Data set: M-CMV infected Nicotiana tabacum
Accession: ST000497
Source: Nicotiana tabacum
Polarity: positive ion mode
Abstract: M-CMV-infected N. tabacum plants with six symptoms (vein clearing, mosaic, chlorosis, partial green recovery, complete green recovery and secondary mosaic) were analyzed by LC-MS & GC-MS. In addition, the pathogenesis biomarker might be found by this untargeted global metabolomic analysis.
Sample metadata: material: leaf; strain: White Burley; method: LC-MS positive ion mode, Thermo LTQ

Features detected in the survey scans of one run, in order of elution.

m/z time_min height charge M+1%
336.3 2.34 1.6e4 1 37
177.1 2.34 1.6e4 - -
332.2 2.34 1.5e4 - -
387.0 2.35 3.9e4 - -
442.1 2.35 3.7e4 1 29
392.2 2.35 2.5e4 1 31
217.1 2.35 1.7e4 - -
446.2 2.35 1.5e4 - -
342.1 2.36 4.3e4 1 33
473.2 2.37 1.3e4 - -
323.3 2.37 4.7e4 - -
176.1 2.37 4.7e4 - -
599.6 2.37 4.0e4 1 29
148.0 2.37 2.4e4 - -
324.3 2.37 2.1e4 - -
129.1 2.37 1.6e4 - -
310.1 2.37 1.5e4 - -
408.0 2.38 2.5e4 1 21
245.1 2.38 1.6e4 - -
117.0 2.39 1.8e4 - -
697.2 2.39 1.7e4 - -
450.2 2.39 2.3e4 - -
455.5 2.39 1.4e4 - -
195.1 2.40 4.8e4 - -
230.0 2.40 1.8e4 - -
144.1 2.40 1.8e4 - -
224.1 2.40 1.5e4 - -
518.9 2.40 1.4e4 - -
190.1 2.41 6.1e4 - -
229.2 2.41 1.4e4 - -
340.2 2.42 3.1e4 1 21
353.2 2.42 2.6e4 - -
260.0 2.42 1.8e4 - -
380.2 2.42 1.6e4 - -
221.1 2.42 1.4e4 - -
503.9 2.43 2.3e4 1 28
416.3 2.43 1.9e4 1 27
286.4 2.43 1.8e4 - -
235.2 2.43 1.6e4 - -
504.2 2.44 4.5e4 1 14
509.4 2.44 3.0e4 1 47
265.2 2.44 1.7e4 - -
441.9 2.45 2.9e4 1 26
151.1 2.45 5.2e4 - -
374.0 2.45 4.2e4 1 20
172.1 2.45 2.9e4 - -
112.1 2.45 1.4e4 - -
189.1 2.46 2.9e4 - -
442.3 2.46 1.8e4 - -
295.9 2.47 4.1e4 - -
582.3 2.47 2.0e4 - -
377.2 2.48 7.3e4 1 26
356.1 2.48 4.4e4 1 32
389.5 2.48 3.0e4 - -
193.1 2.48 2.6e4 - -
354.4 2.48 2.6e4 - -
294.3 2.48 2.1e4 - -
583.5 2.48 2.0e4 - -
648.7 2.48 1.6e4 - -
439.3 2.48 1.4e4 - -
82.3 2.48 1.3e4 - -
581.7 2.48 3.7e4 1 25
105.1 2.48 3.7e4 - -
292.6 2.48 3.2e4 - -
200.1 2.48 2.4e4 - -
183.1 2.48 2.4e4 - -
296.9 2.48 1.7e4 - -
450.2 2.48 1.5e4 - -
322.6 2.48 1.4e4 - -
292.3 2.49 2.5e4 - -
584.0 2.51 2.4e4 1 24
272.2 2.51 1.5e4 - -
242.2 2.51 1.4e4 - -
359.3 2.51 1.4e4 - -
308.3 2.51 1.3e4 - -
466.4 2.51 2.4e4 1 27
303.5 2.51 2.3e4 - -
346.1 2.51 2.0e4 1 33
333.3 2.52 4.8e4 - -
466.2 2.52 2.7e4 1 24
262.3 2.52 2.0e4 - -
416.3 2.52 1.9e4 - -
263.3 2.52 1.3e4 - -
392.1 2.53 5.5e4 1 22
145.9 2.53 5.1e4 - -
496.4 2.53 4.7e4 1 52
145.1 2.53 3.9e4 - -
276.0 2.53 2.9e4 - -
249.1 2.53 1.7e4 - -
414.1 2.53 1.6e4 - -
371.9 2.53 7.5e4 1 27
201.0 2.53 4.1e4 - -
370.1 2.53 3.4e4 - -
597.6 2.53 2.9e4 - -
355.2 2.53 2.8e4 - -
377.2 2.53 2.0e4 - -
285.2 2.53 2.0e4 - -
353.2 2.53 1.4e4 - -
309.2 2.54 2.3e4 - -
314.1 2.54 2.3e4 - -
598.3 2.54 2.0e4 1 28
534.3 2.54 1.8e4 1 54
718.8 2.54 1.5e4 - -
413.2 2.55 3.5e4 - -
484.5 2.55 1.9e4 1 46
323.2 2.56 7.1e4 - -
405.3 2.56 3.4e4 - -
622.6 2.56 1.8e4 - -
354.2 2.56 1.7e4 - -
406.3 2.56 1.6e4 - -
385.3 2.56 1.5e4 - -
426.1 2.56 2.5e4 1 32
470.4 2.56 2.3e4 1 35
218.1 2.56 2.2e4 - -
317.3 2.56 2.1e4 - -
464.1 2.56 1.6e4 - -
230.2 2.57 2.1e4 - -
232.1 2.57 2.0e4 - -
316.3 2.57 1.5e4 - -
433.3 2.59 3.8e4 1 31
344.0 2.59 1.5e4 - -
118.0 2.59 4.8e4 - -
578.3 2.59 1.9e4 - -
160.1 2.59 1.9e4 - -
80.2 2.59 1.4e4 - -
234.1 2.60 3.1e4 - -
637.6 2.60 1.6e4 1 33
446.0 2.60 1.4e4 - -
355.1 2.61 6.9e4 1 22
252.1 2.61 2.0e4 - -
377.2 2.61 1.4e4 - -
219.1 2.62 4.7e4 - -
500.6 2.62 3.9e4 1 27
179.2 2.62 3.8e4 - -
215.0 2.62 3.3e4 - -
213.1 2.62 2.7e4 - -
251.1 2.62 2.5e4 - -
143.1 2.62 2.1e4 - -
229.1 2.62 1.7e4 - -
253.3 2.62 1.5e4 - -
409.3 2.62 5.8e4 1 21
225.2 2.62 1.7e4 - -
631.3 2.62 1.7e4 - -
455.3 2.63 3.6e4 - -
456.2 2.63 1.9e4 - -
461.3 2.63 1.5e4 - -
289.2 2.63 1.5e4 - -
140.1 2.63 1.4e4 - -
300.1 2.64 4.9e4 - -
221.2 2.64 4.8e4 - -
240.2 2.64 2.6e4 - -
428.2 2.64 2.0e4 1 43
403.4 2.64 1.7e4 - -
222.2 2.64 1.7e4 - -
589.5 2.64 1.6e4 - -
525.8 2.64 1.5e4 1 25
254.2 2.64 7.8e4 - -
190.2 2.64 5.4e4 - -
220.1 2.64 3.1e4 - -
437.0 2.64 3.0e4 1 45
439.2 2.64 2.6e4 - -
426.2 2.64 2.2e4 - -
435.4 2.64 2.1e4 - -
335.3 2.64 1.7e4 - -
259.2 2.64 1.5e4 - -
324.2 2.65 7.7e4 1 18
374.2 2.65 6.9e4 - -
329.3 2.65 6.6e4 - -
352.1 2.65 6.5e4 - -
167.3 2.65 5.2e4 - -
357.4 2.65 3.1e4 - -
351.4 2.65 2.3e4 - -
443.1 2.65 2.3e4 - -
407.3 2.65 1.9e4 - -
290.5 2.65 1.8e4 - -
427.4 2.65 1.6e4 - -
483.7 2.65 1.5e4 - -
299.1 2.65 1.4e4 - -
270.1 2.65 1.3e4 - -
590.2 2.66 3.2e4 - -
381.2 2.66 2.8e4 - -
774.5 2.66 2.6e4 - -
382.4 2.66 2.3e4 - -
594.3 2.66 2.1e4 - -
485.0 2.66 2.0e4 - -
440.4 2.66 1.8e4 - -
626.1 2.66 1.8e4 - -
363.6 2.66 1.8e4 - -
344.4 2.66 1.4e4 - -
328.4 2.66 1.4e4 - -
306.2 2.66 1.3e4 - -
82.8 2.66 6.8e4 - -
383.2 2.66 5.7e4 - -
591.3 2.66 5.3e4 1 32
258.1 2.66 4.8e4 - -
609.1 2.66 4.8e4 1 31
216.1 2.66 3.6e4 - -
422.3 2.66 3.6e4 - -
216.9 2.66 3.4e4 - -
318.1 2.66 3.3e4 - -
413.2 2.66 3.3e4 - -
577.1 2.66 3.2e4 1 58
211.4 2.66 2.8e4 - -
448.2 2.66 2.6e4 - -
245.0 2.66 2.5e4 - -
711.8 2.66 2.4e4 - -
447.9 2.66 2.2e4 - -
593.4 2.66 2.2e4 - -
434.2 2.66 1.9e4 - -
458.4 2.66 1.9e4 - -
595.5 2.66 1.8e4 - -
568.3 2.66 1.7e4 - -
449.2 2.66 1.6e4 - -
604.1 2.66 1.6e4 - -
522.6 2.66 1.5e4 - -
565.3 2.66 1.5e4 - -
602.8 2.66 1.5e4 - -
446.3 2.66 1.5e4 - -
268.2 2.66 1.4e4 - -
510.1 2.66 1.3e4 - -
421.4 2.67 6.3e4 - -
470.4 2.67 6.1e4 1 23
384.2 2.67 5.9e4 - -
607.0 2.67 5.3e4 - -
622.1 2.67 5.2e4 - -
606.0 2.67 5.1e4 - -
597.6 2.67 4.9e4 - -
573.8 2.67 3.7e4 - -
453.3 2.67 3.6e4 1 40
628.3 2.67 3.2e4 - -
596.6 2.67 3.0e4 - -
605.2 2.67 2.8e4 - -
316.0 2.67 2.8e4 - -
423.3 2.67 2.6e4 - -
319.2 2.67 2.0e4 - -
575.6 2.67 1.9e4 - -
611.2 2.67 1.9e4 - -
257.3 2.67 1.8e4 - -
572.5 2.67 1.7e4 - -
110.1 2.67 1.7e4 - -
514.5 2.67 1.6e4 - -
406.3 2.67 1.5e4 - -
612.4 2.67 1.3e4 - -
206.3 2.68 6.6e4 - -
389.3 2.68 2.8e4 - -
82.1 2.68 1.5e4 - -
570.3 2.68 1.5e4 - -
388.3 2.68 1.4e4 - -
367.0 2.68 5.4e4 - -
548.2 2.68 1.9e4 - -
464.2 2.68 1.5e4 - -
536.2 2.69 4.9e4 1 32
266.2 2.69 2.0e4 - -
373.6 2.69 1.9e4 - -
496.9 2.69 1.4e4 - -
174.1 2.70 3.3e4 - -
150.1 2.70 5.5e4 - -
516.6 2.70 4.1e4 1 47
702.2 2.70 3.3e4 1 25
191.1 2.70 2.5e4 - -
129.0 2.70 1.5e4 - -
532.6 2.71 2.2e4 - -
158.1 2.71 1.4e4 - -
334.3 2.72 5.1e4 - -
725.4 2.72 1.7e4 - -
363.8 2.72 1.5e4 - -
362.7 2.72 1.4e4 - -
333.2 2.73 4.1e4 - -
499.3 2.73 3.3e4 - -
465.4 2.73 2.0e4 - -
457.4 2.73 1.7e4 - -
336.3 2.73 1.6e4 - -
357.3 2.73 3.8e4 - -
358.2 2.73 3.5e4 - -
414.3 2.73 2.6e4 - -
419.3 2.73 2.2e4 - -
460.2 2.73 1.9e4 - -
558.3 2.73 1.4e4 - -
212.1 2.74 2.1e4 - -
403.3 2.74 1.8e4 - -
155.1 2.74 1.4e4 - -
195.1 2.75 4.3e4 - -
348.3 2.75 3.5e4 - -
190.1 2.75 3.4e4 - -
484.0 2.75 2.4e4 - -
194.1 2.75 2.2e4 - -
440.1 2.75 2.0e4 - -
436.3 2.75 1.9e4 - -
236.1 2.75 1.6e4 - -
838.6 2.75 1.4e4 1 61
468.2 2.76 1.6e4 - -
434.2 2.76 2.8e4 - -
439.4 2.76 2.1e4 - -
435.4 2.76 1.7e4 - -
298.1 2.76 1.7e4 - -
311.3 2.76 1.5e4 - -
416.1 2.76 1.4e4 - -
494.3 2.76 1.4e4 - -
326.2 2.77 5.5e4 1 24
303.5 2.77 2.7e4 - -
331.2 2.77 7.8e4 1 16
508.1 2.77 7.2e4 - -
486.1 2.77 2.5e4 - -
259.7 2.77 2.2e4 - -
502.8 2.77 1.8e4 - -
361.3 2.77 1.7e4 - -
510.0 2.77 1.7e4 - -
675.4 2.77 1.4e4 - -
480.0 2.78 4.8e4 1 50
477.3 2.78 3.1e4 - -
851.0 2.78 2.5e4 - -
538.2 2.78 2.4e4 - -
590.2 2.78 2.2e4 - -
380.2 2.78 1.7e4 - -
618.5 2.78 1.5e4 - -
285.1 2.78 1.4e4 - -
486.4 2.78 1.4e4 - -
514.3 2.78 1.4e4 - -
384.1 2.78 1.4e4 - -
689.0 2.78 1.3e4 - -
851.7 2.79 5.9e4 - -
853.8 2.79 5.1e4 1 38
377.4 2.79 3.1e4 - -
653.9 2.79 2.7e4 1 38
363.4 2.79 2.2e4 - -
484.9 2.79 2.2e4 - -
610.5 2.79 2.2e4 - -
378.4 2.79 1.9e4 - -
329.3 2.79 1.4e4 - -
469.1 2.79 1.4e4 - -
476.4 2.79 1.4e4 - -
657.3 2.79 1.4e4 1 65
350.9 2.79 5.9e4 1 30
485.5 2.79 2.1e4 - -
422.8 2.79 1.9e4 - -
284.1 2.79 1.5e4 - -
578.8 2.79 1.4e4 - -
652.3 2.79 1.4e4 - -
224.1 2.80 7.8e4 - -
287.1 2.80 5.0e4 - -
464.1 2.80 3.8e4 - -
244.2 2.80 2.6e4 - -
479.2 2.80 2.6e4 - -
498.2 2.80 2.0e4 - -
272.2 2.80 1.9e4 - -
466.0 2.80 1.8e4 - -
420.4 2.80 1.6e4 - -
282.2 2.81 4.4e4 1 30
339.4 2.81 3.4e4 - -
340.4 2.81 3.2e4 - -
374.2 2.81 2.8e4 - -
321.0 2.81 2.7e4 - -
379.3 2.81 2.3e4 - -
440.3 2.81 2.2e4 - -
434.2 2.81 2.2e4 - -
119.0 2.81 2.1e4 - -
289.6 2.81 2.0e4 - -
295.9 2.82 4.4e4 - -
429.3 2.82 3.3e4 - -
358.2 2.82 3.1e4 - -
437.3 2.82 1.6e4 - -
354.2 2.82 1.6e4 - -
405.5 2.82 7.6e4 - -
424.2 2.82 7.0e4 - -
353.2 2.82 3.0e4 - -
375.3 2.82 2.2e4 - -
427.6 2.82 2.1e4 - -
587.9 2.82 2.0e4 - -
442.2 2.82 1.8e4 - -
175.2 2.83 5.4e4 - -
423.6 2.83 2.7e4 - -
640.8 2.83 1.5e4 - -
388.1 2.83 1.5e4 - -
983.6 2.83 1.4e4 - -
266.0 2.84 5.8e4 - -
174.1 2.84 3.5e4 - -
492.3 2.84 2.4e4 - -
271.3 2.84 2.0e4 - -
452.0 2.84 1.4e4 - -
615.2 2.84 1.3e4 - -
184.1 2.84 3.7e4 - -
317.4 2.84 3.5e4 - -
309.3 2.84 2.3e4 - -
318.2 2.84 1.8e4 - -
473.1 2.84 1.7e4 - -
448.3 2.84 1.6e4 1 46
302.2 2.85 2.1e4 - -
398.2 2.85 1.8e4 - -
496.6 2.85 1.6e4 - -
310.3 2.85 1.5e4 - -
340.3 2.87 4.8e4 - -
341.3 2.87 2.5e4 1 25
245.2 2.87 2.3e4 - -
493.2 2.87 1.9e4 - -
339.3 2.87 4.6e4 - -
488.0 2.87 3.7e4 - -
337.2 2.87 3.0e4 - -
361.3 2.87 1.6e4 - -
356.0 2.88 4.5e4 1 31
355.3 2.88 2.2e4 - -
